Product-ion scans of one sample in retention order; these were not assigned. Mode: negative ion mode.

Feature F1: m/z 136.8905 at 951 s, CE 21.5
• 91.8997 — 37
• 93.0330 — 318
• 93.0445 — 47
• 109.9440 — 40
• 136.8905 — 1000

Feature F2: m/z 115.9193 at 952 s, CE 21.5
• 99.9243 — 122
• 115.9194 — 1000

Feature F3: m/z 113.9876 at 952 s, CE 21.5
• 59.0487 — 29
• 68.9943 — 1000
• 69.9976 — 882
• 97.9298 — 179
• 113.9876 — 181

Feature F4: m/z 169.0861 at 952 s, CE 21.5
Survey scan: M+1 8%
• 71.0486 — 90
• 97.0641 — 63
• 125.0596 — 111
• 125.0958 — 1000
• 126.0996 — 33
• 134.8927 — 31
• 169.0860 — 407

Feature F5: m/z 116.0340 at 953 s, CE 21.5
• 70.9628 — 81
• 99.9243 — 1000
• 100.9244 — 67

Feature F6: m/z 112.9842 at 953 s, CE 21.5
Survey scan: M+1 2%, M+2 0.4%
• 68.9942 — 1000
• 69.1565 — 36
• 112.9842 — 94

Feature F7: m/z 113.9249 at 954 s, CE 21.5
• 59.0487 — 16
• 68.9942 — 622
• 69.9976 — 631
• 97.9298 — 125
• 113.9249 — 1000

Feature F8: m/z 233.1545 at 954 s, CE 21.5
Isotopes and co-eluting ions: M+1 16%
• 62.9266 — 9
• 83.0484 — 8
• 159.0652 — 17
• 188.9423 — 20
• 200.9394 — 15
• 201.9396 — 15
• 233.1541 — 1000

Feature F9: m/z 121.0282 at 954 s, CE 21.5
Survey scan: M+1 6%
• 52.9825 — 23
• 94.0282 — 78
• 121.0282 — 1000

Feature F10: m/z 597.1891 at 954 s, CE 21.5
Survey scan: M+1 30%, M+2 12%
• 70.9238 — 131
• 100.9321 — 150
• 104.9584 — 25
• 105.0931 — 25
• 112.9841 — 129
• 115.9194 — 459
• 158.9744 — 1000
• 277.0649 — 30

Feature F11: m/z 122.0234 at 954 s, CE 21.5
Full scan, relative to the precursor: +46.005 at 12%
• 66.9290 — 48
• 70.8922 — 275
• 94.0283 — 400
• 122.0235 — 1000

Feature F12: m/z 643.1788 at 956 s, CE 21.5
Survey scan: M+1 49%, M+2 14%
• 52.9552 — 37
• 100.9322 — 205
• 105.0371 — 40
• 115.9193 — 390
• 158.9744 — 1000
• 215.2001 — 40
• 248.0366 — 40
• 284.0284 — 44
• 392.7743 — 41

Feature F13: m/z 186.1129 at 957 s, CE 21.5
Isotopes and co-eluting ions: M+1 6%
• 97.0644 — 22
• 125.0959 — 619
• 127.8879 — 23
• 139.8881 — 45
• 141.9038 — 30
• 142.8965 — 105
• 143.0699 — 20
• 158.8916 — 138
• 169.0866 — 21
• 186.1127 — 1000

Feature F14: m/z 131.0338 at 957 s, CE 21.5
• 59.0122 — 86
• 85.0644 — 216
• 87.0436 — 464
• 98.9377 — 100
• 99.9244 — 239
• 113.0226 — 84
• 113.9249 — 1000
• 131.0337 — 311

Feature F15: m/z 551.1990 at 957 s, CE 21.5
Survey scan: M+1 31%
• 68.9942 — 91
• 112.9842 — 1000

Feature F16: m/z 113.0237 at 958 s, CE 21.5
• 68.9942 — 1000

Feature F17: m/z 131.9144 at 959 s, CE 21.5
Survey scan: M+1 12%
• 99.9243 — 60
• 100.9320 — 55
• 115.9194 — 1000

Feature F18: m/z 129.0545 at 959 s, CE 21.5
• 70.9073 — 450
• 70.9116 — 459
• 84.9372 — 171
• 85.0281 — 1000
• 99.9243 — 625
• 101.0229 — 424
• 129.0548 — 421

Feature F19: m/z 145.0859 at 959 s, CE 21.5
• 70.8932 — 39
• 83.0488 — 43
• 99.9243 — 52
• 100.9322 — 591
• 101.0595 — 39
• 101.9323 — 58
• 115.9194 — 1000
• 116.9193 — 87
• 116.9271 — 42
• 145.0858 — 30

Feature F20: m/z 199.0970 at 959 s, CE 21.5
• 71.0674 — 344
• 71.0722 — 244
• 96.9248 — 199
• 137.0960 — 218
• 155.0702 — 179
• 155.1069 — 964
• 156.8937 — 470
• 166.8902 — 372
• 182.8590 — 180
• 199.0969 — 1000

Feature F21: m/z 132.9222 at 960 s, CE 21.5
• 100.9321 — 94
• 115.9194 — 1000
• 116.9196 — 45
• 132.9222 — 196

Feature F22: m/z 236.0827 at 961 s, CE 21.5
• 91.9298 — 388
• 103.9187 — 194
• 133.9770 — 160
• 145.9297 — 172
• 174.0086 — 335
• 176.0242 — 855
• 178.0402 — 1000
• 203.9395 — 211
• 204.9400 — 183
• 236.0843 — 168

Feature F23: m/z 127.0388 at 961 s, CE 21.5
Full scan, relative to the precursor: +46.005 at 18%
• 70.0531 — 1000
• 83.0487 — 547
• 127.0385 — 282

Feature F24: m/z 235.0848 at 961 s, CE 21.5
• 71.0674 — 700
• 71.0720 — 471
• 71.0752 — 477
• 90.9321 — 701
• 106.9271 — 395
• 128.9843 — 353
• 145.0158 — 1000
• 146.9586 — 664
• 178.0411 — 338
• 202.9390 — 526

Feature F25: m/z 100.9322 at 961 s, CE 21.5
• 99.9244 — 331
• 100.8974 — 6
• 100.9030 — 6
• 100.9246 — 288
• 100.9322 — 1000
• 100.9643 — 8
• 101.0230 — 5

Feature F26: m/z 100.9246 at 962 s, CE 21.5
• 99.9243 — 360
• 100.9016 — 5
• 100.9246 — 312
• 100.9322 — 1000
• 100.9669 — 7
• 101.0234 — 8

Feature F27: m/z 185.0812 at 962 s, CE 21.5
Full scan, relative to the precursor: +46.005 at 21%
• 123.0803 — 115
• 125.0962 — 246
• 137.1414 — 57
• 140.8987 — 630
• 141.0547 — 55
• 141.0911 — 830
• 141.9042 — 86
• 142.0577 — 54
• 156.8938 — 1000
• 185.0812 — 585

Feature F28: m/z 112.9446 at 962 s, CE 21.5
• 68.9943 — 1000

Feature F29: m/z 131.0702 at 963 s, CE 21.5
• 71.0671 — 124
• 71.0715 — 105
• 71.0747 — 94
• 85.0643 — 193
• 87.0437 — 483
• 98.9371 — 55
• 99.9244 — 219
• 113.0232 — 56
• 113.9248 — 1000
• 131.0700 — 319

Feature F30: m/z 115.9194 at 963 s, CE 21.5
• 70.3070 — 15
• 99.9244 — 106
• 115.9194 — 1000

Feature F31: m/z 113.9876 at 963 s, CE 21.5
• 57.0330 — 20
• 59.0485 — 20
• 68.9942 — 1000
• 69.9976 — 900
• 97.9297 — 181
• 113.9875 — 165

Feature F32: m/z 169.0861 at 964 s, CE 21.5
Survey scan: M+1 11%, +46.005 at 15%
• 71.0487 — 57
• 97.0646 — 70
• 123.0804 — 34
• 125.0595 — 91
• 125.0959 — 1000
• 126.9205 — 26
• 169.0860 — 418

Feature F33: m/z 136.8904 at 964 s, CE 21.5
• 53.9238 — 26
• 70.9604 — 23
• 93.0331 — 231
• 129.9278 — 22
• 136.8906 — 1000

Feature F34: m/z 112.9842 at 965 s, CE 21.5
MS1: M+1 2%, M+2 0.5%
• 68.9942 — 1000
• 112.9842 — 95

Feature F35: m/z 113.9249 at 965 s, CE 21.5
• 57.0328 — 13
• 59.0487 — 16
• 68.9943 — 629
• 69.9976 — 544
• 70.0282 — 15
• 97.9299 — 103
• 113.9249 — 1000

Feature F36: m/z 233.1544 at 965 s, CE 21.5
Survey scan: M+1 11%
• 83.0483 — 9
• 97.0645 — 17
• 158.8845 — 11
• 159.0643 — 27
• 192.1774 — 9
• 200.9398 — 13
• 201.9397 — 16
• 218.2162 — 9
• 233.1540 — 1000

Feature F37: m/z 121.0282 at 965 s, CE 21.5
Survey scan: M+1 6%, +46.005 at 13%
• 52.7647 — 21
• 68.8661 — 227
• 68.8704 — 371
• 88.2947 — 21
• 94.0284 — 66
• 94.4517 — 21
• 97.2624 — 27
• 97.2678 — 45
• 121.0282 — 1000

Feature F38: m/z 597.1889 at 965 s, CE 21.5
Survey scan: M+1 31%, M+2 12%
• 68.9943 — 39
• 100.9324 — 194
• 112.9841 — 97
• 115.9194 — 480
• 158.9746 — 1000
• 230.2315 — 30
• 359.2116 — 35
• 383.0459 — 37

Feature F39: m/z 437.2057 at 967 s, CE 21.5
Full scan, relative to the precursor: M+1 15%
• 68.9943 — 86
• 70.9632 — 191
• 112.9842 — 1000
• 115.0228 — 34
• 365.2635 — 40

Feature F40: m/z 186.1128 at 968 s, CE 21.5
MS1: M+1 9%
• 81.0363 — 17
• 114.9637 — 17
• 125.0959 — 590
• 127.8877 — 20
• 139.8885 — 21
• 141.9040 — 20
• 142.0940 — 24
• 142.8969 — 89
• 158.8920 — 150
• 186.1128 — 1000

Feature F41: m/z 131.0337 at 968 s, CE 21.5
• 52.9995 — 60
• 69.0330 — 67
• 85.0644 — 272
• 87.0436 — 592
• 98.9374 — 65
• 99.9243 — 287
• 113.0230 — 71
• 113.9248 — 1000
• 131.0337 — 230

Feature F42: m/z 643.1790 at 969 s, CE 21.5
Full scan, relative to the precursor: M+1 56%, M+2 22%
• 97.1295 — 39
• 100.9321 — 209
• 115.9193 — 443
• 158.9745 — 1000
• 315.6801 — 36

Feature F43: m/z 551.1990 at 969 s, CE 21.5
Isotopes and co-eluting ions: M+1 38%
• 68.9942 — 122
• 70.6923 — 125
• 112.9842 — 1000
• 114.6900 — 20

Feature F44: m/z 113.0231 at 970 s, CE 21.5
• 68.9942 — 1000

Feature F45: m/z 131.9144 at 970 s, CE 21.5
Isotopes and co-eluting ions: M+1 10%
• 99.9243 — 59
• 100.9323 — 77
• 115.9193 — 1000

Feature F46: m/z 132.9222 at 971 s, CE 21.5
• 100.9322 — 68
• 115.9194 — 1000
• 116.9196 — 46
• 132.9222 — 182

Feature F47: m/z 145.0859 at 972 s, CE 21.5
• 70.9588 — 43
• 83.0488 — 52
• 99.0800 — 48
• 99.9244 — 43
• 100.9322 — 433
• 101.0593 — 77
• 115.9193 — 1000
• 116.9195 — 98
• 116.9273 — 46
• 145.0859 — 63

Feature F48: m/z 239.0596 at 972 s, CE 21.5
• 112.9842 — 83
• 120.9261 — 63
• 195.1383 — 426
• 206.9422 — 86
• 219.2687 — 156
• 223.0278 — 1000

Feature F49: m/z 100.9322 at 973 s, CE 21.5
• 99.9243 — 405
• 100.9030 — 7
• 100.9246 — 375
• 100.9322 — 1000
• 101.0229 — 10

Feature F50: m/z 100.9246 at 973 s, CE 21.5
• 99.9243 — 360
• 100.9246 — 337
• 100.9321 — 1000
• 101.0230 — 13

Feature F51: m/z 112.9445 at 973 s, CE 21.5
• 68.9942 — 1000

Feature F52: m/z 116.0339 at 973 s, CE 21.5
• 70.0452 — 168
• 73.0277 — 44
• 98.0232 — 47
• 99.9243 — 1000
• 100.9244 — 58

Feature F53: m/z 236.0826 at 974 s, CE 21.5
• 91.9298 — 308
• 103.9189 — 255
• 107.9247 — 169
• 135.9926 — 155
• 143.0088 — 121
• 145.9290 — 132
• 174.0085 — 333
• 176.0243 — 855
• 178.0400 — 1000
• 236.0839 — 179

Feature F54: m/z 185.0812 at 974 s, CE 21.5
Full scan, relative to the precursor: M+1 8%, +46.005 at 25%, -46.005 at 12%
• 59.0123 — 53
• 123.0803 — 121
• 125.0959 — 267
• 140.8991 — 394
• 141.0908 — 1000
• 156.8936 — 527
• 185.0813 — 672

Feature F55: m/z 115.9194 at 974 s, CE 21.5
• 70.3090 — 27
• 99.9243 — 120
• 115.9194 — 1000

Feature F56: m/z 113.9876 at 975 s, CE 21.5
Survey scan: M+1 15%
• 57.0329 — 26
• 59.0487 — 32
• 68.9942 — 1000
• 69.9976 — 913
• 70.0283 — 22
• 97.9298 — 95
• 113.9877 — 196

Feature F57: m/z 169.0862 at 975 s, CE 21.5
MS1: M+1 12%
• 55.0174 — 21
• 71.0486 — 91
• 97.0643 — 57
• 123.0794 — 29
• 125.0592 — 63
• 125.0959 — 1000
• 126.0989 — 46
• 169.0861 — 410

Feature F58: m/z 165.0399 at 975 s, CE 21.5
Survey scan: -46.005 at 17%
• 54.9901 — 56
• 56.0863 — 47
• 79.9002 — 50
• 93.0337 — 90
• 98.8730 — 48
• 101.9208 — 65
• 121.0282 — 282
• 121.0651 — 79
• 149.0084 — 1000
• 165.0399 — 753

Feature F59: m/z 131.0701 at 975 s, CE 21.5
• 52.9838 — 83
• 59.0122 — 83
• 69.9495 — 841
• 85.0643 — 318
• 87.0437 — 1000
• 88.0930 — 86
• 99.9243 — 239
• 113.0226 — 103
• 113.9246 — 572
• 131.0702 — 667

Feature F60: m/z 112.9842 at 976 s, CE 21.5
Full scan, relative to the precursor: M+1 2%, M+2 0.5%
• 68.9943 — 1000
• 112.9843 — 101

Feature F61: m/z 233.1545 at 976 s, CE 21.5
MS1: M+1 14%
• 97.0644 — 18
• 128.0518 — 11
• 144.0294 — 8
• 159.0650 — 21
• 188.9414 — 27
• 233.1541 — 1000

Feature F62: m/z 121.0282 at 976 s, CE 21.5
• 53.4436 — 19
• 70.7868 — 88
• 81.6398 — 20
• 85.9581 — 21
• 86.7293 — 25
• 94.0284 — 64
• 97.7914 — 22
• 121.0282 — 1000

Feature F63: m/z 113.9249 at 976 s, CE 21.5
• 59.0487 — 37
• 68.9942 — 1000
• 69.9976 — 964
• 70.0284 — 23
• 97.9295 — 93
• 113.9249 — 670

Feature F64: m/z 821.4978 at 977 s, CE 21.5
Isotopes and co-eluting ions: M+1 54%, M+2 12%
• 279.2323 — 17
• 462.8208 — 11
• 603.5458 — 13
• 603.6414 — 13
• 771.5746 — 44
• 821.4968 — 1000

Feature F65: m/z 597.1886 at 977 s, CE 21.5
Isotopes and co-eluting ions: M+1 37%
• 75.9916 — 48
• 100.9322 — 156
• 112.9841 — 175
• 115.9195 — 421
• 141.1441 — 42
• 158.9744 — 1000
• 165.8547 — 38
• 480.6592 — 52

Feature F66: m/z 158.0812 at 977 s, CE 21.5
• 100.9322 — 375
• 115.9194 — 1000
• 116.9273 — 28

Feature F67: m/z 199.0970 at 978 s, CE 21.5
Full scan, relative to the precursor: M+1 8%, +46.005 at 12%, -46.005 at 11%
• 96.9247 — 298
• 110.9414 — 162
• 143.9721 — 126
• 152.9137 — 122
• 155.0699 — 221
• 155.1072 — 946
• 156.8938 — 447
• 199.0964 — 1000

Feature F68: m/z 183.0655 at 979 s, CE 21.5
• 68.9941 — 145
• 71.0705 — 101
• 71.0746 — 74
• 71.0781 — 38
• 112.9842 — 1000
• 125.8916 — 46
• 139.0751 — 80
• 139.1118 — 104
• 139.9068 — 48
• 183.0660 — 142

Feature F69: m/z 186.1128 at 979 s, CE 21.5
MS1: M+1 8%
• 53.0179 — 17
• 91.0531 — 18
• 125.0959 — 667
• 126.0989 — 20
• 142.0941 — 33
• 142.8967 — 46
• 158.8919 — 98
• 168.8832 — 17
• 169.0856 — 20
• 186.1127 — 1000

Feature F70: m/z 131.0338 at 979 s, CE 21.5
• 69.0334 — 103
• 77.8740 — 132
• 85.0645 — 407
• 87.0437 — 968
• 99.9244 — 172
• 109.0056 — 105
• 113.9249 — 1000
• 131.0334 — 526

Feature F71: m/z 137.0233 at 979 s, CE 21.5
• 93.0331 — 808
• 108.0200 — 87
• 137.0233 — 1000

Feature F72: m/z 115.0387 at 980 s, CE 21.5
• 68.8820 — 765
• 68.9943 — 476
• 71.0123 — 31
• 71.0487 — 45
• 87.9705 — 29
• 97.9300 — 105
• 99.9244 — 1000
• 111.0256 — 29
• 115.0387 — 50

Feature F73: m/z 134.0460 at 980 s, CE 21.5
• 107.0345 — 87
• 116.9194 — 1000
• 117.9174 — 134
• 134.0460 — 892

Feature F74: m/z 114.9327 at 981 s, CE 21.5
• 59.0121 — 27
• 61.9147 — 25
• 68.9943 — 448
• 71.0123 — 49
• 71.0489 — 41
• 97.9300 — 93
• 99.9243 — 672
• 114.9327 — 1000

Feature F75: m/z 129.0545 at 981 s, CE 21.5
• 85.0281 — 1000
• 91.9274 — 155
• 97.9895 — 166
• 99.9245 — 289
• 101.0229 — 664
• 129.0543 — 567

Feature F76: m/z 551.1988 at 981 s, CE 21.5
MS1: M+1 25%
• 68.9942 — 118
• 112.9843 — 1000

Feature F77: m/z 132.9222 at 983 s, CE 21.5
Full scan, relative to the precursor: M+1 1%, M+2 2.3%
• 100.9320 — 70
• 115.9194 — 1000
• 116.9196 — 47
• 132.9221 — 193

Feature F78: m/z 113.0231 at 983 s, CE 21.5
• 68.9942 — 1000

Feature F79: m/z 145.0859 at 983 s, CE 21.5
• 83.0487 — 68
• 99.0801 — 48
• 99.9243 — 35
• 100.9322 — 393
• 101.0593 — 77
• 101.9323 — 46
• 115.9194 — 1000
• 116.9193 — 136
• 116.9272 — 45
• 145.0860 — 73

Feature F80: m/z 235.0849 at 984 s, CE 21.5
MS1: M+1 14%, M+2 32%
• 71.0660 — 349
• 71.0720 — 772
• 71.0753 — 396
• 90.9321 — 647
• 102.9319 — 308
• 103.9190 — 238
• 145.0160 — 1000
• 146.9583 — 607
• 173.0110 — 249
• 202.9392 — 452

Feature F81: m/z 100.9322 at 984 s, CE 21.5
• 57.0327 — 6
• 83.9295 — 7
• 100.9322 — 1000

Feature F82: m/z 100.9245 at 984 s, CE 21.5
• 57.0329 — 25
• 100.9246 — 1000

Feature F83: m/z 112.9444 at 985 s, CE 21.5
• 68.9942 — 1000

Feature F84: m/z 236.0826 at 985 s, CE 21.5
• 91.9298 — 306
• 103.9188 — 255
• 120.1614 — 84
• 145.9286 — 86
• 174.0091 — 222
• 176.0246 — 690
• 178.0399 — 1000
• 190.9267 — 106
• 232.2321 — 68
• 236.0837 — 195

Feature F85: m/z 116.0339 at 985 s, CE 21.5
• 73.0280 — 36
• 99.9244 — 1000
• 100.9245 — 50

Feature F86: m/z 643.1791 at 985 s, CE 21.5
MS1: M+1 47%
• 71.0682 — 166
• 71.0735 — 196
• 71.0768 — 146
• 100.9323 — 164
• 115.9192 — 575
• 122.8382 — 82
• 141.0322 — 86
• 158.9746 — 1000
• 182.0500 — 84
• 265.1026 — 84

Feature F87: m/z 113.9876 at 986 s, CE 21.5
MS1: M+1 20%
• 59.0487 — 32
• 68.9943 — 1000
• 69.9976 — 905
• 97.9298 — 101
• 113.9876 — 168

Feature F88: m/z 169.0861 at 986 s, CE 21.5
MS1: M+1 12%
• 71.0485 — 114
• 83.9069 — 22
• 95.0881 — 21
• 97.0643 — 43
• 125.0594 — 78
• 125.0959 — 1000
• 126.0994 — 37
• 169.0860 — 449

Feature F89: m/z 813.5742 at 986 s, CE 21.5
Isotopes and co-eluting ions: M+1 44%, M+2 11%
• 116.1310 — 30
• 118.8378 — 26
• 235.0827 — 61
• 253.0932 — 65
• 269.2486 — 1000
• 279.2332 — 717
• 327.0259 — 30
• 505.3405 — 82

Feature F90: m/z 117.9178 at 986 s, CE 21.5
• 99.9244 — 1000
• 100.9245 — 187
• 101.9227 — 68
• 117.9177 — 439

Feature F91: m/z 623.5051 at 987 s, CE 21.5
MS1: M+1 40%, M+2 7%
• 205.1588 — 31
• 443.2642 — 13
• 575.5715 — 12
• 623.5048 — 1000

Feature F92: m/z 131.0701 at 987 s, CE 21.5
• 50.0698 — 93
• 59.0124 — 128
• 85.0278 — 98
• 85.0643 — 376
• 87.0436 — 1000
• 99.9242 — 362
• 113.9250 — 993
• 131.0700 — 670

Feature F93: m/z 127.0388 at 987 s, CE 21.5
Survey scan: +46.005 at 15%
• 83.0486 — 888
• 96.9040 — 282
• 127.0388 — 1000

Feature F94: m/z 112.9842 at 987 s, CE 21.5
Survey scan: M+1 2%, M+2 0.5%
• 68.9943 — 1000
• 112.9843 — 97

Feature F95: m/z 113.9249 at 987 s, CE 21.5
• 57.0330 — 30
• 59.0487 — 32
• 68.9943 — 802
• 69.9976 — 792
• 97.9298 — 105
• 113.9249 — 1000

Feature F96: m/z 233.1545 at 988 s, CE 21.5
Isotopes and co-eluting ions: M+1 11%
• 92.9801 — 10
• 159.0651 — 18
• 188.9409 — 16
• 233.1541 — 1000

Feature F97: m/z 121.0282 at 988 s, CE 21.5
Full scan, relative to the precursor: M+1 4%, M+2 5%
• 51.2785 — 20
• 51.3045 — 18
• 53.9405 — 18
• 58.6269 — 22
• 70.7012 — 35
• 70.7042 — 144
• 79.4370 — 22
• 94.0285 — 76
• 97.7966 — 23
• 121.0282 — 1000

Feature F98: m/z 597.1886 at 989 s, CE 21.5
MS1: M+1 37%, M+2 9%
• 100.9322 — 144
• 112.9841 — 99
• 115.9194 — 435
• 158.9744 — 1000
• 584.7614 — 32

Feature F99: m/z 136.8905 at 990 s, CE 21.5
• 71.0681 — 40
• 71.0725 — 40
• 71.0757 — 34
• 93.0330 — 126
• 109.0275 — 21
• 128.9695 — 15
• 136.8905 — 1000

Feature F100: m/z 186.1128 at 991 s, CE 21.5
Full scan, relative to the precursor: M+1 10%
• 115.9193 — 15
• 125.0958 — 614
• 127.8884 — 27
• 139.8881 — 42
• 141.9039 — 35
• 142.0944 — 30
• 142.8970 — 61
• 143.0704 — 22
• 158.8917 — 105
• 186.1127 — 1000

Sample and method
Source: Solanum lycopersicum
Mass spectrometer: Thermo Q Exactive Plus Orbitrap
Material: roots
Extract: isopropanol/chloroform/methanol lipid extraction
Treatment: control (no waterlogging)
Method: C30 reversed phase, negative mode
Strain: Moneymaker
Sample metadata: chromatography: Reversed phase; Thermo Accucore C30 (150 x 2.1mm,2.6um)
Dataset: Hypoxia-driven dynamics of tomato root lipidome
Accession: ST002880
